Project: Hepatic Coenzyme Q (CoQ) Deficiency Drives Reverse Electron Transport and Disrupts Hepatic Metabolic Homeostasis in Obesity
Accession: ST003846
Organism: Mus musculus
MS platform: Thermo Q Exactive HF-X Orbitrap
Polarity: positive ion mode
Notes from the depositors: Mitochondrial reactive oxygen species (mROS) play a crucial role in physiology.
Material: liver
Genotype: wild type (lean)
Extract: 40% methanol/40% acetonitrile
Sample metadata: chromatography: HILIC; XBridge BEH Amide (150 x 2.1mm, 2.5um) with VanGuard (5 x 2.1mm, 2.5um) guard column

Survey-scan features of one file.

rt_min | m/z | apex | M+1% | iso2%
0.30 | 159.149 | 3.4e4 | - | -
0.30 | 115.123 | 2.5e4 | - | -
0.66 | 140.032 | 2.6e4 | - | -
0.71 | 136.073 | 1.5e4 | - | -
0.78 | 402.921 | 2.2e4 | - | -
0.78 | 368.946 | 1.7e4 | - | -
0.80 | 229.034 | 1.5e4 | - | -
0.82 | 413.266 | 2.2e4 | - | -
0.94 | 133.960 | 5.5e4 | - | -
0.96 | 139.972 | 2.9e4 | - | -
0.96 | 189.010 | 1.8e4 | - | -
0.99 | 80.050 | 1.5e4 | - | -
1.01 | 194.118 | 5.9e4 | - | -
1.01 | 310.904 | 3.9e4 | - | -
1.01 | 187.957 | 1.9e4 | - | -
1.03 | 222.893 | 2.1e4 | - | -
1.03 | 426.988 | 1.7e4 | - | -
1.05 | 145.015 | 1.6e4 | - | -
1.07 | 723.568 | 1.3e5 | - | -
1.10 | 218.034 | 1.1e5 | - | -
1.10 | 703.471 | 7.1e4 | - | -
1.10 | 661.481 | 6.8e4 | 51 | -
1.10 | 666.531 | 5.5e4 | - | -
1.10 | 725.585 | 3.2e4 | - | -
1.12 | 541.462 | 2.0e5 | 42 | -
1.12 | 267.211 | 2.0e5 | - | -
1.12 | 689.513 | 1.7e5 | 44 | -
1.12 | 637.481 | 1.7e5 | 42 | -
1.12 | 606.510 | 1.7e5 | 46 | -
1.12 | 311.258 | 1.5e5 | - | -
1.12 | 630.510 | 1.5e5 | 36 | -
1.12 | 199.039 | 1.3e5 | - | -
1.12 | 283.206 | 1.1e5 | - | -
1.12 | 685.436 | 9.6e4 | 40 | -
1.12 | 675.568 | 9.0e4 | 36 | -
1.12 | 642.531 | 9.0e4 | - | -
1.12 | 599.504 | 8.5e4 | - | -
1.12 | 145.101 | 8.5e4 | - | -
1.12 | 655.471 | 7.8e4 | 53 | -
1.12 | 118.066 | 7.0e4 | - | -
